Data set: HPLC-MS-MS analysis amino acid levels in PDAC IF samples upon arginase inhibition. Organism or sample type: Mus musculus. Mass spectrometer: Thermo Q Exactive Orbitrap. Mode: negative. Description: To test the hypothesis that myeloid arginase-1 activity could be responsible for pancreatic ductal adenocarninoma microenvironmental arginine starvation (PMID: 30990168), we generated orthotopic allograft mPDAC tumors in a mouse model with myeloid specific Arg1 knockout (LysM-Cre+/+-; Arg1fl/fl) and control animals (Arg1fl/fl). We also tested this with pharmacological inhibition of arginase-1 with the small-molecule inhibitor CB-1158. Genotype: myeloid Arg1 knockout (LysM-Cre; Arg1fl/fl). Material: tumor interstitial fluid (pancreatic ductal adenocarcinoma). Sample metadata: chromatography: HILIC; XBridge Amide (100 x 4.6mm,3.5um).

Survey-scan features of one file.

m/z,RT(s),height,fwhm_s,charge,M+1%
223.013,355,2.0e4,12,-,-
329.234,356,1.0e5,19,-,-
299.052,356,5.3e4,13,-,-
259.022,356,5.0e4,30,-,-
250.982,356,3.4e4,32,-,-
123.056,356,2.7e4,27,-,-
311.223,357,5.9e5,15,1,17
333.119,357,3.4e5,12,1,16
383.244,357,2.3e5,15,1,24
263.041,357,1.3e5,36,-,-
116.052,357,7.6e4,22,-,-
405.265,357,5.7e4,15,-,-
61.020,357,5.3e4,23,-,-
365.037,357,4.2e4,16,-,-
208.999,357,3.3e4,33,-,-
241.106,357,3.0e4,13,-,-
160.936,357,2.8e4,14,-,-
299.259,357,2.7e4,25,-,-
225.113,357,2.3e4,9,-,-
120.020,357,2.3e4,16,-,-
300.200,359,6.2e4,13,-,-
147.045,359,5.3e4,14,-,-
485.240,359,3.6e4,9,-,-
187.061,359,2.6e4,16,-,-
457.281,359,2.4e4,13,-,-
254.015,359,2.3e4,6,-,-
196.995,359,2.2e4,7,-,-
201.113,359,2.1e4,10,-,-
211.001,360,4.4e4,16,-,-
141.056,360,2.3e4,31,-,-
129.030,360,2.3e4,7,-,-
330.237,360,2.0e4,12,-,-
159.992,360,2.0e4,16,-,-
200.129,362,2.3e5,16,1,11
480.310,362,1.1e5,10,1,27
370.232,362,1.0e5,26,-,-
293.055,362,8.9e4,17,-,-
176.072,362,8.5e4,14,-,-
186.056,362,7.3e4,17,-,-
374.146,362,4.2e4,13,-,-
452.310,362,3.5e4,26,-,-
295.228,362,3.5e4,23,-,-
233.041,362,3.3e4,19,-,-
127.004,362,3.0e4,23,-,-
208.905,362,2.6e4,36,-,-
157.014,362,2.5e4,13,-,-
261.025,362,2.4e4,6,-,-
122.072,362,2.2e4,23,-,-
180.088,362,2.2e4,9,-,-
197.022,363,1.2e5,17,-,-
339.073,363,6.6e4,16,-,-
284.055,363,5.5e4,14,-,-
308.100,363,5.4e4,15,-,-
199.019,363,4.5e4,17,-,-
363.218,363,4.3e4,12,-,-
220.018,363,3.2e4,23,-,-
147.066,363,3.0e4,19,-,-
129.024,363,2.2e4,7,-,-
369.156,363,2.0e4,7,-,-
80.917,365,8.2e5,6,-,-
78.919,365,7.9e5,6,-,-
119.032,365,2.2e4,7,-,-
298.185,366,1.5e5,9,1,21
478.294,366,9.8e4,12,1,37
177.165,366,6.5e4,10,-,-
113.061,366,3.3e4,41,-,-
99.020,366,2.6e4,32,-,-
97.041,366,2.0e4,9,-,-
369.229,368,4.9e5,25,-,-
219.015,368,3.8e5,26,-,-
179.035,368,1.8e5,15,1,20
208.994,368,8.2e4,38,-,-
141.012,368,7.5e4,29,-,-
476.279,368,7.0e4,13,-,-
110.899,368,6.3e4,38,-,-
345.156,368,5.7e4,12,-,-
221.067,368,5.4e4,38,-,-
169.087,368,4.5e4,59,-,-
233.042,368,3.9e4,22,-,-
174.013,368,3.3e4,39,-,-
415.140,368,3.2e4,9,-,-
464.315,368,3.1e4,7,-,-
166.059,368,3.1e4,15,-,-
372.131,368,2.5e4,9,-,-
129.015,368,2.5e4,19,-,-
331.104,368,2.5e4,12,-,-
371.157,368,2.3e4,13,-,-
347.026,369,4.6e5,19,1,13
353.234,369,4.1e5,10,1,21
198.114,369,3.4e5,13,1,9
157.087,369,3.1e5,16,1,7
452.279,369,2.4e5,7,1,25
383.003,369,1.3e5,25,-,-
208.976,369,9.1e4,45,-,-
136.040,369,7.9e4,22,-,-
235.997,369,4.5e4,20,-,-
233.018,369,4.0e4,25,-,-
156.984,369,4.0e4,10,-,-
149.025,369,3.6e4,28,-,-
209.068,369,3.1e4,39,-,-
94.030,369,3.1e4,55,-,-
195.139,369,2.9e4,25,-,-
389.210,369,2.8e4,12,-,-
208.973,369,2.8e4,38,-,-
210.972,369,2.8e4,36,-,-
299.223,369,2.3e4,10,-,-
138.056,369,2.3e4,22,-,-
159.939,369,2.3e4,17,-,-
300.922,369,2.2e4,13,-,-
86.025,369,2.0e4,13,-,-
100.012,369,1.9e4,7,-,-
151.051,370,2.3e5,13,-,-
295.046,370,1.8e5,12,1,14
287.002,370,7.3e4,35,-,-
257.079,370,4.4e4,20,-,-
384.999,370,3.6e4,32,-,-
143.035,370,3.5e4,64,-,-
200.020,370,3.1e4,16,-,-
287.089,370,3.0e4,10,-,-
131.024,370,2.6e4,28,-,-
228.052,370,2.5e4,23,-,-
211.072,372,1.8e5,13,-,-
228.160,372,7.9e4,10,-,-
357.142,372,4.1e4,22,-,-
124.999,372,3.3e4,26,-,-
229.144,373,1.1e5,14,-,-
151.040,373,7.7e4,23,-,-
187.028,373,6.4e4,12,-,-
178.067,373,5.4e4,14,-,-
304.079,373,5.3e4,10,-,-
173.046,373,4.4e4,12,-,-
309.207,375,1.6e5,13,1,19
297.207,375,1.2e5,12,-,-
361.202,375,1.0e5,7,-,-
353.111,375,7.5e4,7,-,-
272.169,375,7.4e4,6,-,-
377.270,375,5.1e4,12,-,-
199.098,375,3.8e4,13,-,-
150.056,375,2.9e4,14,-,-
110.988,376,2.3e5,12,-,-
208.996,376,2.2e5,13,-,-
111.033,376,1.2e5,10,-,-
186.114,376,8.6e4,12,-,-
279.946,376,8.2e4,17,-,-
111.005,376,8.2e4,7,-,-
111.061,376,8.1e4,13,-,-
215.825,376,7.1e4,25,-,-
273.053,376,6.5e4,6,-,-
184.952,376,6.4e4,10,-,-
230.977,376,5.8e4,6,-,-
136.878,376,5.4e4,22,-,-
152.851,376,5.4e4,19,-,-
270.738,376,4.9e4,15,-,-
232.975,376,4.4e4,6,-,-
237.008,376,2.8e4,25,-,-
337.004,376,2.4e4,6,-,-
193.023,378,3.3e5,12,-,-
285.036,378,3.1e5,13,1,11
110.777,378,1.4e5,6,-,-
213.826,378,9.2e4,23,-,-
269.009,378,8.8e4,9,-,-
254.919,378,8.4e4,16,-,-
226.956,378,7.9e4,13,-,-
211.827,378,7.3e4,23,-,-
168.979,378,6.4e4,10,-,-
138.876,378,6.3e4,17,-,-
154.849,378,6.0e4,19,-,-
238.054,378,6.0e4,7,-,-
239.077,378,5.9e4,59,-,-
182.825,378,5.9e4,11,-,-
275.041,378,5.6e4,15,-,-
281.944,378,5.5e4,19,-,-
261.003,378,5.3e4,9,-,-
111.263,378,5.3e4,9,-,-
254.922,378,5.1e4,20,-,-
112.017,379,5.9e5,12,-,-
285.207,379,3.9e5,8,-,-
192.944,379,3.6e5,8,-,-
190.946,379,3.5e5,8,-,-
146.997,379,2.8e5,10,-,-
295.191,379,1.9e5,8,-,-
101.061,379,1.7e5,19,-,-
255.965,379,1.2e5,13,-,-
148.994,379,9.9e4,8,-,-
228.954,379,7.9e4,14,-,-
254.947,379,7.3e4,14,-,-
307.191,379,4.8e4,10,-,-
160.922,379,3.5e4,16,-,-
136.892,381,4.0e5,7,-,-
180.842,381,3.9e5,6,-,-
178.844,381,3.5e5,6,-,-
263.059,381,3.2e5,6,-,-
189.004,381,3.1e5,7,-,-
236.093,381,3.1e5,7,-,-
169.850,381,2.2e5,14,-,-
329.137,381,1.7e5,7,-,-
135.895,381,1.6e5,6,-,-
266.741,381,1.4e5,10,-,-
167.852,381,1.4e5,16,-,-
319.005,381,1.2e5,9,-,-
287.955,381,1.1e5,9,-,-
303.127,381,9.2e4,6,-,-
285.111,381,9.0e4,7,-,-
305.143,381,8.8e4,6,-,-
171.848,381,6.3e4,14,-,-
218.952,381,5.7e4,10,-,-
140.987,381,5.2e4,11,-,-
161.009,381,5.1e4,10,-,-
264.743,381,4.8e4,10,-,-
371.244,381,4.6e4,7,-,-
226.761,381,4.3e4,9,-,-
139.051,381,3.4e4,62,-,-
254.951,381,2.8e4,13,-,-
467.302,382,5.6e5,10,1,29
283.191,382,4.9e5,7,1,16
451.153,382,2.7e5,6,-,-
449.155,382,2.6e5,6,-,-
222.765,382,2.5e5,9,-,-
284.032,382,2.0e5,6,-,-
282.035,382,2.0e5,6,-,-
224.763,382,1.9e5,9,-,-
266.161,382,1.7e5,9,-,-
165.019,382,1.6e5,10,-,-
487.148,382,1.6e5,9,-,-
142.917,382,1.3e5,7,-,-
140.919,382,1.2e5,7,-,-
268.739,382,1.1e5,13,-,-
111.026,382,1.1e5,13,-,-
220.767,382,1.0e5,10,-,-
181.087,382,1.0e5,9,-,-
174.056,382,1.0e5,9,-,-
285.957,382,8.8e4,9,-,-
130.066,382,8.6e4,7,-,-
173.118,382,8.1e4,14,-,-
288.064,382,7.2e4,9,-,-
443.257,382,6.8e4,9,-,-
96.970,382,5.7e4,9,-,-
174.907,382,5.2e4,10,-,-
176.905,382,5.0e4,10,-,-
78.921,382,5.0e4,12,-,-
286.977,382,4.4e4,7,-,-
202.109,383,8.0e5,7,1,10
369.229,383,5.3e5,9,1,23
206.082,383,4.6e5,9,1,13
269.962,383,2.6e5,14,-,-
281.176,383,2.1e5,7,-,-
178.815,383,2.0e5,13,-,-
405.205,383,1.5e5,7,-,-
176.817,383,1.3e5,14,-,-
216.109,383,1.2e5,6,-,-
128.018,383,1.1e5,9,-,-
271.191,383,1.0e5,7,-,-
311.186,383,9.9e4,7,-,-
180.813,383,7.1e4,20,-,-
216.954,383,6.4e4,10,-,-
309.101,383,6.3e4,7,-,-
214.145,383,6.1e4,9,-,-
138.093,383,5.7e4,57,-,-
286.066,383,5.7e4,7,-,-
185.082,383,5.4e4,55,-,-
405.265,383,4.8e4,6,-,-
201.113,383,4.5e4,7,-,-
203.129,383,4.3e4,9,-,-
227.129,383,4.1e4,18,-,-
120.017,383,3.3e4,45,-,-
162.920,383,3.1e4,15,-,-
166.051,385,2.9e5,10,-,-
271.960,385,2.4e5,14,-,-
206.049,385,1.3e5,10,-,-
253.967,385,1.2e5,13,-,-
127.040,385,1.2e5,16,-,-
269.176,385,1.1e5,10,-,-
293.176,385,1.1e5,9,-,-
252.884,385,9.8e4,6,-,-
254.882,385,9.1e4,13,-,-
210.056,385,8.0e4,10,-,-
170.082,385,6.8e4,9,-,-
156.984,385,6.3e4,9,-,-
267.159,385,6.1e4,14,-,-
249.186,385,5.6e4,6,-,-
242.117,385,5.0e4,10,-,-
131.021,385,4.8e4,6,-,-
236.971,385,4.0e4,7,-,-
138.988,385,4.0e4,41,-,-
193.051,385,4.0e4,9,-,-
141.092,385,3.4e4,7,-,-
178.894,385,2.5e4,16,-,-
201.026,386,4.8e5,47,-,-
179.038,386,4.6e5,56,1,8
165.056,386,3.3e5,19,1,11
192.067,386,1.7e5,10,-,-
314.980,386,1.6e5,42,-,-
245.093,386,1.4e5,9,-,-
143.071,386,1.2e5,46,-,-
238.994,386,9.8e4,37,-,-
156.998,386,8.9e4,64,-,-
234.976,386,8.5e4,52,-,-
158.995,386,6.3e4,85,-,-
376.125,386,4.2e4,6,-,-
253.949,386,4.1e4,6,-,-
374.993,386,4.0e4,9,-,-
251.951,386,4.0e4,6,-,-
187.001,386,4.0e4,11,-,-
380.066,386,3.9e4,9,-,-
319.067,386,3.8e4,7,-,-
142.015,386,3.6e4,59,-,-
195.066,386,3.6e4,9,-,-
298.070,386,3.5e4,6,-,-
141.062,386,3.2e4,9,-,-
138.056,386,3.0e4,7,-,-
267.946,386,2.9e4,11,-,-
163.018,386,2.4e4,9,-,-
287.088,388,5.3e5,9,1,12
347.026,388,3.1e5,7,-,-
299.006,388,1.3e5,20,-,-
163.040,388,1.1e5,10,-,-
141.023,388,8.1e4,13,-,-
274.020,388,7.9e4,11,-,-
254.968,388,7.3e4,24,-,-
253.145,388,6.3e4,17,-,-
156.985,388,5.8e4,7,-,-
323.089,388,4.2e4,9,-,-
141.009,388,3.9e4,7,-,-
180.088,388,3.3e4,47,-,-
300.921,388,2.9e4,11,-,-
61.020,389,4.3e4,20,-,-
140.971,389,3.1e4,10,-,-
121.066,391,5.0e4,9,-,-
202.987,391,4.0e4,19,-,-
129.030,391,3.8e4,7,-,-
83.025,392,5.9e5,14,-,-
100.004,392,3.4e5,37,-,-
407.281,392,3.3e5,11,1,24
315.083,392,3.1e5,7,-,-
305.088,392,2.9e5,7,-,-
126.905,392,1.9e5,17,-,-
377.114,392,1.2e5,9,-,-
183.007,392,9.8e4,33,-,-
323.045,392,7.7e4,9,-,-
345.131,392,6.8e4,6,-,-
255.090,392,6.4e4,6,-,-
180.034,392,5.7e4,7,-,-
184.098,392,5.5e4,11,-,-
328.061,392,4.4e4,6,-,-
185.004,392,4.3e4,27,-,-
257.042,392,4.3e4,11,-,-
227.025,392,3.0e4,6,-,-
72.993,393,6.0e5,14,-,-
149.028,393,3.6e5,9,-,-
208.002,393,3.4e5,9,-,-
71.050,393,3.0e5,7,-,-
135.971,393,1.8e5,69,-,-
154.045,393,1.6e5,9,-,-
172.958,393,1.4e5,17,-,-
346.115,393,1.3e5,9,-,-
309.171,393,1.2e5,9,-,-
210.932,393,1.1e5,9,-,-
209.999,393,9.6e4,10,-,-
225.028,393,9.3e4,9,-,-
277.020,393,5.4e4,9,-,-
215.033,393,5.2e4,7,-,-
103.004,393,5.2e4,16,-,-
250.982,393,4.9e4,11,-,-
210.018,393,4.9e4,23,-,-
160.044,393,4.7e4,9,-,-
169.028,393,4.5e4,6,-,-
188.020,393,4.3e4,10,-,-
99.045,393,4.1e4,45,-,-
241.012,393,4.0e4,9,-,-
196.995,393,3.9e4,14,-,-
136.863,393,3.7e4,22,-,-
161.009,393,3.5e4,9,-,-
412.957,393,3.1e4,10,-,-
396.984,393,3.0e4,10,-,-
352.068,395,4.1e5,9,1,14
348.040,395,3.3e5,23,1,17
208.935,395,2.4e5,16,-,-
261.134,395,2.1e5,7,-,-
352.047,395,1.7e5,23,-,-
174.041,395,1.6e5,16,-,-
84.009,395,1.4e5,17,-,-
260.974,395,1.1e5,10,-,-
159.066,395,8.9e4,11,-,-
175.001,395,8.0e4,10,-,-
132.954,395,6.8e4,13,-,-
232.925,395,6.2e4,13,-,-
89.002,395,6.1e4,33,-,-
208.903,395,6.0e4,36,-,-
260.913,395,5.1e4,11,-,-
220.065,395,5.0e4,7,-,-
146.986,395,4.5e4,24,-,-
286.913,395,4.3e4,16,-,-
352.945,395,3.8e4,14,-,-
336.971,395,3.6e4,19,-,-
277.181,395,3.6e4,19,-,-
117.997,395,2.7e4,9,-,-
158.082,396,7.7e5,10,1,9
174.023,396,4.2e5,22,-,-
309.083,396,4.1e5,20,-,-
87.032,396,2.7e5,10,-,-
